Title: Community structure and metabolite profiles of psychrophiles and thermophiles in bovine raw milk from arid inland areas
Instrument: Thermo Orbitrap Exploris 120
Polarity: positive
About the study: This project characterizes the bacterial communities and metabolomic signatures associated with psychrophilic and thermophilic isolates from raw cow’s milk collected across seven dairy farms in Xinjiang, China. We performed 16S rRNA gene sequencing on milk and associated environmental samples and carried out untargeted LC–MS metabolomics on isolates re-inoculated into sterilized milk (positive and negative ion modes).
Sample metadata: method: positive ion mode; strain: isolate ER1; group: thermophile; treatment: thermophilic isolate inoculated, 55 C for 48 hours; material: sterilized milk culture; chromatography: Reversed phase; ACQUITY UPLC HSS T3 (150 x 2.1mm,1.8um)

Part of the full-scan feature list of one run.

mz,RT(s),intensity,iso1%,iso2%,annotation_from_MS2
322.2119,223,9.2e5,41,-,
292.1923,225,1.3e6,-,-,
389.2539,225,7.9e5,66,-,
583.3771,225,7.5e5,69,-,
110.0200,226,1.2e6,-,-,
350.2069,226,1.0e6,39,-,
292.4431,226,9.4e5,-,-,
372.2200,227,8.9e5,40,-,
416.2281,228,9.3e5,23,5,C20H34NO8+
214.0631,228,1.7e6,10,33,C10H13ClNO2+
342.8752,228,8.8e5,70,-,
328.2005,230,9.2e5,43,-,
141.9586,230,7.0e5,-,-,
332.8718,231,6.0e6,58,-,
498.8039,231,2.7e6,60,-,
110.0200,231,1.3e6,-,-,
460.2543,231,9.1e5,23,6,C22H38NO9+
320.7002,233,5.9e5,35,-,
111.0202,233,5.8e5,-,-,
372.2200,235,1.2e6,38,-,
149.1172,235,1.4e6,8,-,C7H17O3+
171.0992,235,7.7e5,8,-,
103.0753,236,6.3e5,6,-,
235.1806,236,2.2e6,15,1,C14H23N2O+
350.2069,237,6.4e5,36,-,
357.2147,237,1.0e7,41,-,
713.4214,237,3.1e6,39,11,
110.0200,238,1.5e6,-,-,
380.8858,239,6.0e5,76,-,
110.0200,243,1.5e6,-,-,
460.2544,243,6.3e5,25,5,
198.1277,245,8.3e6,16,1,C14H16N+
110.0200,245,1.5e6,-,-,
242.1540,246,3.1e6,17,2,C16H20NO+
172.1332,246,1.1e6,11,-,C9H18NO2+
194.1155,246,2.0e6,8,-,C11H16NO2+
110.0200,249,1.6e6,-,-,
430.2433,249,7.6e6,23,4,C21H36NO8+
429.2357,249,1.0e6,47,-,
111.0202,250,6.9e5,-,-,
110.0200,252,1.8e6,-,-,
228.2322,253,2.0e6,15,-,C14H30NO+
110.0200,254,1.7e6,-,-,
300.2778,254,5.9e5,41,-,
218.2115,259,1.7e6,13,-,
228.2322,261,3.7e6,15,1,C14H30NO+
262.2377,261,6.2e5,14,-,
239.0890,261,4.2e6,11,1,
272.1129,262,7.5e5,12,-,C12H18NO6+
113.9637,269,6.2e5,-,-,
110.0200,269,1.4e6,-,-,
222.1854,271,8.2e5,16,-,C14H24NO+
110.0200,277,1.8e6,-,-,
111.0202,277,6.5e5,-,-,
286.1287,280,7.7e5,14,2,C13H20NO6+
110.0200,283,2.0e6,-,-,
246.2429,284,2.0e6,14,1,C14H32NO2+
124.0869,284,7.5e5,-,-,C6H10N3+
113.9637,285,7.3e5,-,-,
110.0200,287,2.0e6,-,-,
110.0200,289,2.1e6,-,-,
313.1259,290,8.6e5,15,-,
269.1362,292,1.0e6,13,-,
111.0202,293,8.8e5,-,-,
113.9637,294,6.5e5,-,-,
110.0200,294,2.1e6,-,-,
110.0200,295,2.1e6,-,-,
111.0202,296,9.8e5,-,-,
113.9637,296,6.3e5,3,-,
226.1803,297,3.9e6,14,-,
244.1908,297,2.0e6,13,2,C13H26NO3+
266.1728,297,9.6e5,13,-,
242.2844,302,1.0e6,18,1,C16H36N [M]+
110.0200,303,2.0e6,-,-,
124.0869,303,9.8e5,-,-,C6H10N3+
111.0202,303,1.3e6,-,-,
318.3004,304,7.6e5,18,-,
236.1622,305,6.5e5,13,-,
111.0202,307,1.5e6,-,-,
112.0180,307,7.0e5,-,-,
113.9637,307,5.5e5,-,-,
274.2742,308,2.4e7,17,2,
111.0202,308,1.9e6,-,-,
318.3003,309,1.0e7,20,2,
230.2479,309,7.5e6,15,1,
340.2823,309,1.3e6,19,2,
334.2953,309,7.2e5,20,-,C18H40NO4+
163.0390,310,3.6e6,10,1,
290.2690,310,1.6e6,15,-,
362.3266,310,2.1e6,22,3,C20H44NO4+
110.0200,311,2.5e6,-,-,
111.0202,311,2.2e6,-,-,
112.0180,311,8.7e5,-,-,
399.1626,311,7.0e5,18,-,C17H28NaO9+
113.9636,311,6.5e5,-,-,
110.0200,312,2.3e6,-,-,
100.0111,312,7.8e5,-,-,
139.1118,312,7.6e5,13,-,
272.2586,313,1.2e6,17,2,C16H34NO2+
112.0179,313,9.2e5,-,-,
110.0200,315,2.4e6,-,-,
111.0202,315,2.6e6,-,-,
100.0115,315,8.9e5,-,-,
324.2355,315,9.2e5,21,-,
288.2896,316,1.9e8,19,2,
332.3160,316,1.0e6,22,-,C19H42NO3+
244.2635,316,3.1e7,16,1,C15H34NO+
112.0179,316,1.2e6,-,-,
111.0202,317,2.8e6,-,-,
256.2636,318,6.9e5,18,-,
110.0199,319,2.2e6,-,-,
111.0202,319,3.1e6,-,-,
288.2895,319,1.9e8,18,2,
149.0232,319,2.4e6,9,-,
310.2714,319,9.8e5,26,-,
124.0869,320,1.5e6,-,-,C6H10N3+
112.0179,320,1.2e6,-,-,
223.0964,320,7.4e5,12,-,
332.3160,320,3.1e6,20,3,C19H42NO3+
100.0111,320,1.2e6,-,-,
286.2742,320,8.9e5,19,-,C17H36NO2+
244.2635,321,2.6e7,16,1,C15H34NO+
304.2846,321,1.7e7,18,2,C17H38NO3+
193.1587,321,1.4e6,14,-,C13H21O+
228.1958,322,2.1e7,14,1,C13H26NO2+
211.1693,322,1.2e6,13,-,C13H23O2+
175.1481,322,9.1e5,-,-,C13H19+
250.1778,322,1.2e7,14,1,
443.2329,322,3.3e6,30,5,
111.0202,322,2.9e6,-,-,
100.0111,322,1.1e6,-,-,
163.1117,322,3.2e6,12,-,C11H15O+
110.0200,322,2.0e6,-,-,
316.2846,322,6.9e5,20,-,C18H38NO3+
336.2604,323,2.4e6,69,-,
503.8869,323,6.6e5,61,-,
111.5191,323,1.8e6,-,-,
302.2690,323,1.1e6,19,-,C17H36NO3+
110.0200,324,1.8e6,-,-,
286.2741,324,3.4e6,19,2,C17H36NO2+
279.0934,324,1.2e6,19,2,
110.0200,325,1.7e6,-,-,
258.2791,325,6.0e5,17,-,C16H36NO+
111.0202,326,2.8e6,-,-,
324.2357,326,6.3e6,22,4,C19H34NOS+
485.1994,326,6.1e5,26,4,
112.0189,328,1.1e6,-,-,
223.0638,329,6.2e5,-,-,
302.3055,331,2.2e6,18,3,
124.0869,331,1.6e6,-,-,C6H10N3+
100.0111,331,1.3e6,3,-,
111.0202,331,3.4e6,-,-,
111.5192,331,2.1e6,5,-,
124.0869,331,1.7e6,-,-,C6H10N3+
346.3316,331,5.6e5,22,-,
111.0202,332,3.3e6,-,-,
158.1539,332,3.1e6,10,-,C9H20NO+
110.0200,332,1.6e6,-,-,
258.2792,332,1.1e6,18,-,
112.0179,333,1.3e6,-,-,
110.0200,334,1.6e6,-,-,
124.0869,335,1.9e6,-,-,C6H10N3+
144.9822,335,6.6e5,-,-,
438.1372,335,6.6e5,21,-,
112.0190,336,1.3e6,-,-,
364.2670,337,7.9e5,22,-,
111.0202,338,3.8e6,-,-,
362.2978,338,2.1e6,51,-,
723.5875,338,5.5e5,-,-,
316.3210,338,1.1e8,21,2,C19H42NO2+
272.2949,339,1.7e7,18,2,C17H38NO+
100.0111,339,1.5e6,5,-,
157.9885,339,6.9e5,-,-,
185.9834,339,5.7e5,-,-,
100.5099,339,7.1e5,-,-,
437.1935,340,1.4e6,27,5,
226.1227,340,9.8e5,16,-,C15H16NO+
415.2115,340,6.4e5,26,-,
111.0202,340,3.7e6,-,-,
172.1696,340,1.3e6,11,-,C10H22NO+
111.5192,341,2.5e6,-,-,
100.0111,341,1.5e6,-,-,
112.0180,341,1.7e6,-,-,
362.2979,342,7.6e6,49,-,
723.5877,342,1.5e6,50,13,
338.3031,342,6.9e5,23,-,C19H41NNaO2+
434.3190,342,5.7e5,56,-,
360.3474,342,1.3e6,20,-,C21H46NO3+
110.0200,342,1.2e6,-,-,
332.3161,343,6.3e6,20,3,C19H42NO3+
345.6042,343,1.0e6,55,-,
272.2949,343,1.1e7,19,2,C17H38NO+
340.2846,343,9.9e5,52,-,
304.3000,344,6.0e5,22,-,C21H38N [M]+
327.0082,345,6.4e5,9,96,C9H19Cl3O4P+
297.1673,345,6.1e5,15,-,
314.3055,346,1.8e6,20,-,
111.0202,347,3.3e6,-,-,
110.0200,347,9.9e5,-,-,
111.5191,347,2.5e6,-,-,
